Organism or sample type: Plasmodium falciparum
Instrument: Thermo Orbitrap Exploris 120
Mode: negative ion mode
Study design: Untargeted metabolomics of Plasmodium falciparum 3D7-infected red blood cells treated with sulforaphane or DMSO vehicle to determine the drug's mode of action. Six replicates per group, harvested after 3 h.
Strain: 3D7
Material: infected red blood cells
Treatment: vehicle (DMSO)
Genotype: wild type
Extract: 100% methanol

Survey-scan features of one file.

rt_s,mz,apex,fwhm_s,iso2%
694,955.689,1.2e5,23,-
694,343.118,9.1e4,9,-
694,211.971,8.4e4,12,-
694,137.024,6.7e4,15,-
694,345.009,6.4e4,10,-
694,185.155,6.2e4,17,-
695,584.367,6.3e5,11,-
695,171.832,4.5e5,21,-
695,161.045,3.6e5,39,-
695,136.863,3.1e5,4,-
695,172.830,2.9e5,16,-
695,238.108,2.7e5,30,-
695,113.024,1.9e5,24,-
695,129.056,1.9e5,24,-
695,71.014,1.9e5,26,-
695,132.034,1.7e5,10,-
695,416.057,1.7e5,9,-
695,132.035,1.5e5,5,-
695,133.027,1.3e5,12,-
695,164.035,1.3e5,50,-
695,312.094,1.2e5,12,-
695,159.030,1.2e5,9,-
695,189.077,1.1e5,3,-
695,143.071,1.1e5,43,-
695,316.981,8.4e4,9,-
695,583.059,8.0e4,7,-
695,299.259,8.0e4,36,-
695,188.072,7.2e4,48,-
695,199.061,7.1e4,17,-
695,209.013,7.0e4,10,-
696,339.015,3.8e5,9,-
696,214.036,3.2e5,9,-
696,337.000,2.3e5,8,-
696,274.104,2.0e5,14,-
696,271.228,1.2e5,53,-
696,318.997,1.2e5,8,-
696,213.077,9.0e4,31,-
696,229.072,8.0e4,25,-
696,357.104,7.0e4,11,-
696,111.009,6.4e4,11,-
696,321.130,6.4e4,15,-
696,477.075,1.4e5,11,-
696,84.009,1.3e5,30,-
696,548.124,8.9e4,9,-
696,480.077,8.1e4,8,-
696,609.085,7.6e4,12,-
696,309.032,7.0e4,8,-
696,174.840,6.2e4,5,-
697,502.059,1.3e5,9,-
697,404.998,1.2e5,7,-
697,90.028,1.2e5,42,-
697,255.072,1.0e5,16,-
697,414.042,9.4e4,9,-
697,213.186,7.9e4,34,-
697,535.290,7.4e4,11,-
697,311.223,7.0e4,37,-
697,546.109,6.4e4,7,-
697,521.068,6.4e4,7,-
698,202.036,1.4e5,9,-
698,280.236,1.0e5,56,-
698,199.145,7.5e4,68,-
698,197.801,6.1e4,7,-
699,255.822,5.6e5,5,-
699,257.819,4.7e5,6,-
699,196.811,3.0e5,5,-
699,197.802,1.6e5,5,-
699,259.816,1.5e5,6,-
699,129.092,7.8e4,16,-
699,357.141,7.3e4,14,-
699,539.104,6.7e4,11,-
699,267.233,6.4e4,19,-
699,82.030,6.1e4,25,-
700,295.228,1.6e5,57,-
700,384.102,1.1e5,8,-
700,199.134,9.1e4,50,-
700,246.146,8.4e4,7,-
700,634.126,7.8e4,12,-
701,102.056,4.6e5,16,-
701,214.049,2.3e5,12,-
701,258.038,1.5e5,11,-
701,299.202,1.2e5,61,-
701,286.066,1.0e5,7,-
701,418.132,8.5e4,9,-
701,505.166,7.6e4,9,-
701,283.256,7.2e4,12,-
701,287.042,6.4e4,5,-
702,241.089,8.7e4,12,-
702,154.012,8.4e4,9,-
702,189.005,7.8e4,9,-
702,93.020,6.8e4,12,-
702,577.130,6.7e4,8,-
703,166.054,6.7e5,42,-
703,369.022,1.3e5,10,-
703,311.109,1.3e5,8,-
703,168.991,8.1e4,15,-
703,599.112,7.6e4,4,-
704,587.231,4.6e5,8,32
704,285.082,1.1e5,7,-
704,257.240,9.3e4,72,-
704,383.118,9.1e4,7,-
704,481.155,8.1e4,8,-
704,258.992,6.5e4,8,-
705,116.929,5.4e5,6,-
705,795.433,1.4e5,7,-
705,516.169,1.2e5,11,-
705,328.059,1.1e5,17,-
705,117.929,6.3e4,12,-
706,185.093,2.6e5,12,-
706,307.115,2.3e5,12,-
706,907.588,2.2e5,8,-
706,583.383,1.6e5,10,-
706,334.126,1.4e5,14,-
706,153.028,1.2e5,9,-
706,193.021,8.8e4,8,-
706,448.230,6.1e4,18,-
707,681.420,6.1e5,8,12
707,113.036,1.6e5,15,-
707,230.080,1.2e5,12,-
707,617.356,1.1e5,18,-
707,87.045,7.9e4,78,-
707,743.537,4.8e5,21,-
707,251.065,3.7e5,10,-
707,211.034,1.8e5,11,-
707,294.047,1.2e5,8,-
707,290.099,1.2e5,12,-
707,291.057,1.1e5,7,-
707,124.007,1.1e5,14,-
708,392.084,1.6e5,9,-
708,547.317,1.1e5,21,-
708,114.056,8.7e4,25,-
708,166.023,8.0e4,42,-
708,731.528,6.7e4,23,-
709,129.019,4.2e5,5,-
709,189.052,2.2e5,11,-
709,757.552,1.9e5,21,-
709,548.312,1.4e5,15,-
709,803.515,7.6e4,15,-
710,171.041,4.6e5,12,-
710,599.366,1.9e5,9,-
710,489.311,1.8e5,12,-
710,330.071,1.0e5,7,-
710,414.066,7.9e4,8,-
710,374.035,7.2e4,10,-
710,449.080,6.4e4,13,-
711,409.087,1.5e5,11,-
711,352.053,1.3e5,8,-
711,204.071,7.3e4,9,-
711,217.989,6.8e4,11,-
711,351.099,6.7e4,12,-
712,233.078,3.9e5,14,-
712,73.029,2.5e5,45,-
712,260.089,1.4e5,15,-
712,93.001,6.8e4,26,-
713,576.344,6.3e5,12,-
713,229.012,3.2e5,13,-
713,730.524,3.0e5,32,-
713,802.512,1.8e5,13,-
713,592.348,1.7e5,10,-
713,444.032,9.3e4,9,-
713,85.029,8.0e4,37,-
713,93.020,7.3e4,9,-
713,591.343,6.9e4,29,-
713,263.942,6.2e4,10,-
714,303.013,3.7e5,9,-
714,281.031,2.4e5,9,-
714,818.516,1.2e5,11,-
714,466.014,1.0e5,9,-
714,281.953,7.4e4,11,-
714,180.004,6.7e4,13,-
715,282.157,1.7e5,16,-
715,103.040,8.4e4,40,-
715,969.705,6.6e4,17,-
716,322.045,3.3e5,11,-
716,201.986,3.1e5,11,-
716,161.994,1.7e5,13,-
716,346.977,1.4e5,10,-
716,178.815,8.4e4,16,-
717,324.995,9.5e4,10,-
718,121.041,2.2e5,61,-
718,339.039,2.0e5,10,-
718,415.123,9.9e4,13,-
718,341.109,9.8e4,11,-
718,386.969,8.4e4,9,-
718,474.184,5.9e4,13,-
718,740.493,6.6e5,15,12
718,267.958,3.1e5,10,-
718,76.970,2.6e5,29,-
718,166.984,2.4e5,23,-
718,140.919,1.9e5,17,-
718,307.085,1.3e5,15,-
718,540.206,1.2e5,12,-
718,592.321,1.0e5,9,-
718,413.915,9.5e4,7,-
718,471.061,6.1e4,13,-
719,307.951,2.5e5,7,-
719,172.958,2.4e5,12,-
719,174.088,2.1e5,10,-
719,305.087,1.4e5,16,-
719,167.851,1.3e5,21,-
719,399.250,1.3e5,12,-
